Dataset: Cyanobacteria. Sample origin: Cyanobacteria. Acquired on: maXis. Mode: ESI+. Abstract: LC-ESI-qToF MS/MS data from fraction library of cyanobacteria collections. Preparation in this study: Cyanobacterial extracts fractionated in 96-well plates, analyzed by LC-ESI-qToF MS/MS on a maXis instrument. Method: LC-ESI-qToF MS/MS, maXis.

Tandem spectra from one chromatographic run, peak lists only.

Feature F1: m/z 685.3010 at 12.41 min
158.9616 <8> 161.0930 <5> 162.1479 <5> 215.1219 <5> 226.9483 <11> 297.2780 <5> 311.2893 <5> 362.9229 <7> 365.2409 <5> 420.8975 <5> 422.3152 <6> 443.7751 <5> 481.0185 <5> 510.9181 <5> 533.2955 <5> 545.1656 <5> 585.8002 <5> 600.2252 <5> 625.4095 <5> 683.2786 <5> 683.4301 <100> 683.5548 <5>

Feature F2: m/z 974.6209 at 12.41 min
100.9498 <13> 158.9630 <23> 226.9494 <100> 253.9445 <11> 294.9378 <22> 315.0995 <16> 362.9267 <31> 363.9275 <11> 395.2754 <11> 430.9146 <17> 462.8469 <12> 494.5554 <11> 545.1285 <11> 566.8889 <12> 596.8321 <11> 702.8625 <22> 838.8317 <11> 839.8422 <19> 871.4952 <12> 903.5569 <11> 903.8513 <12> 912.6184 <10>

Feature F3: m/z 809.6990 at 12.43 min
129.9848 <9> 148.8949 <7> 150.1272 <100> 151.1277 <15> 158.9586 <12> 213.0925 <6> 226.9472 <9> 242.9832 <6> 265.9614 <11> 347.2564 <6> 430.9072 <10> 494.5715 <9> 495.5632 <8> 498.8954 <9> 500.8930 <6> 537.9100 <12> 606.8489 <7> 673.8657 <9> 703.8779 <7> 728.4680 <7> 745.6519 <7> 807.5407 <10>

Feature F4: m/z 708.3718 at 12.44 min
205.1053 <7> 226.9492 <15> 265.9568 <7> 383.1454 <8> 433.3284 <8> 439.2008 <38> 440.2024 <12> 441.2090 <9> 495.2658 <78> 496.2642 <46> 497.2695 <11> 546.7601 <7> 551.3239 <41> 552.3306 <36> 553.3325 <10> 554.3442 <7> 607.3899 <40> 608.3827 <8> 663.4486 <100> 664.4531 <45> 665.4659 <12> 706.4762 <9>

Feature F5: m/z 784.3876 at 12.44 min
122.0943 <100> 123.0968 <13> 124.0868 <9> 125.1045 <8> 203.0956 <6> 226.9487 <18> 257.0997 <7> 317.1974 <7> 446.8821 <8> 456.3031 <6> 498.9085 <7> 515.8856 <7> 525.2750 <7> 547.3652 <7> 583.3655 <6> 583.8759 <7> 634.8896 <9> 651.8764 <9> 719.8627 <9> 762.9258 <7> 781.6546 <9> 782.5590 <7>

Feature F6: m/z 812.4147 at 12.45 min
134.0977 <3> 135.1022 <9> 148.1083 <4> 149.8945 <3> 150.1262 <100> 151.1304 <16> 158.9610 <3> 200.9518 <3> 226.9468 <8> 233.9862 <2> 242.9241 <6> 243.9518 <3> 265.9578 <3> 270.9779 <2> 301.1431 <3> 362.9256 <3> 459.2961 <3> 605.8931 <6> 685.4490 <3> 686.4391 <4> 700.3397 <3> 810.5626 <3>

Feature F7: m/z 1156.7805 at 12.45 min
226.9473 <13> 270.9725 <3> 362.9246 <8> 363.9186 <3> 383.6832 <4> 395.4018 <3> 430.9171 <5> 433.3159 <3> 494.5627 <100> 495.5676 <33> 496.5755 <11> 497.3334 <3> 527.3566 <3> 595.8503 <3> 618.3976 <3> 651.4463 <3> 717.5529 <3> 719.5692 <3> 743.5828 <3> 918.7476 <3> 1042.8108 <5> 1122.8192 <4>

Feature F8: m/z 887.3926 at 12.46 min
226.9502 <40> 229.1436 <18> 430.9171 <12> 494.5660 <13> 504.2518 <13> 531.2404 <16> 537.2462 <16> 548.2466 <15> 549.2444 <32> 550.2527 <23> 559.2329 <16> 560.2339 <11> 565.2414 <16> 567.2865 <12> 590.2542 <16> 591.2595 <73> 592.2608 <51> 593.2610 <12> 608.2614 <38> 609.2692 <100> 610.2714 <38> 871.5625 <12>

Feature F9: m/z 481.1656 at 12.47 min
209.9850 <34> 227.2367 <20> 233.1568 <23> 277.9388 <21> 281.9338 <20> 365.9764 <19> 395.1184 <22> 410.3317 <20> 411.2270 <22> 414.2629 <23> 436.5211 <29> 438.4648 <18> 441.2921 <100> 442.2969 <17> 443.3071 <20> 475.8278 <18> 478.3277 <26> 478.7360 <21> 479.2500 <17> 479.2854 <18>

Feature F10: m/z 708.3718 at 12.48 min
158.9619 <1> 226.9517 <3> 265.9571 <1> 363.1656 <1> 383.1411 <3> 384.1377 <2> 430.9108 <1> 439.2024 <16> 440.2014 <5> 495.2640 <54> 496.2679 <16> 497.2695 <5> 551.3263 <34> 552.3282 <10> 553.3360 <2> 607.3889 <15> 608.3967 <5> 609.3899 <1> 663.4526 <100> 664.4550 <52> 665.4588 <7> 666.4639 <1>

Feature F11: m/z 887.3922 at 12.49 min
158.9671 <23> 226.9525 <37> 227.0896 <14> 229.0666 <11> 229.1431 <14> 362.9210 <12> 430.9151 <16> 494.5793 <18> 531.2277 <11> 532.2412 <21> 549.2440 <37> 550.2512 <18> 559.2253 <29> 567.3068 <11> 591.2614 <47> 592.2601 <11> 608.2625 <36> 609.2653 <100> 610.2646 <41> 611.2827 <22> 785.6296 <13> 815.4966 <15>

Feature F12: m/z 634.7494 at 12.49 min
90.9789 <8> 108.0809 <6> 156.9805 <7> 158.9616 <12> 159.9637 <13> 177.1134 <8> 226.9491 <100> 227.9582 <6> 247.1075 <6> 265.9554 <7> 294.9308 <8> 305.3188 <6> 338.9419 <7> 362.9239 <57> 363.9723 <6> 430.9139 <71> 431.9129 <14> 498.9017 <21> 569.2986 <10> 570.3048 <6> 592.3398 <7> 633.0973 <7>

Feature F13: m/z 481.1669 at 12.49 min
226.9582 <46> 263.1171 <38> 277.9249 <38> 290.0630 <45> 297.7382 <45> 362.9215 <43> 403.2874 <64> 411.2301 <48> 413.2582 <38> 416.9807 <45> 441.2933 <70> 442.2953 <100> 478.5125 <32> 479.2534 <39>

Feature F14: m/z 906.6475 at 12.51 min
158.9331 <36> 226.9057 <100> 243.0722 <14> 245.0502 <23> 362.8543 <31> 537.1478 <12> 538.1464 <24> 555.1250 <13> 565.1374 <14> 566.1363 <18> 624.1361 <12> 625.1420 <38> 631.1212 <28> 634.7531 <34> 635.7500 <14> 685.2958 <13> 702.7250 <35> 703.7252 <12> 770.7074 <19> 838.6622 <19> 903.3883 <46> 904.3870 <37>

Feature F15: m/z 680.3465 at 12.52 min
158.9299 <5> 226.9046 <7> 233.0558 <4> 305.1093 <4> 383.0610 <9> 439.1140 <26> 439.1736 <5> 441.1418 <6> 495.1685 <75> 496.1719 <29> 497.1709 <6> 551.2209 <29> 552.2222 <14> 607.2717 <12> 608.2677 <6> 609.2733 <5> 650.7050 <4> 663.3229 <100> 664.3240 <29> 665.3334 <14> 677.2908 <5> 677.3414 <5>
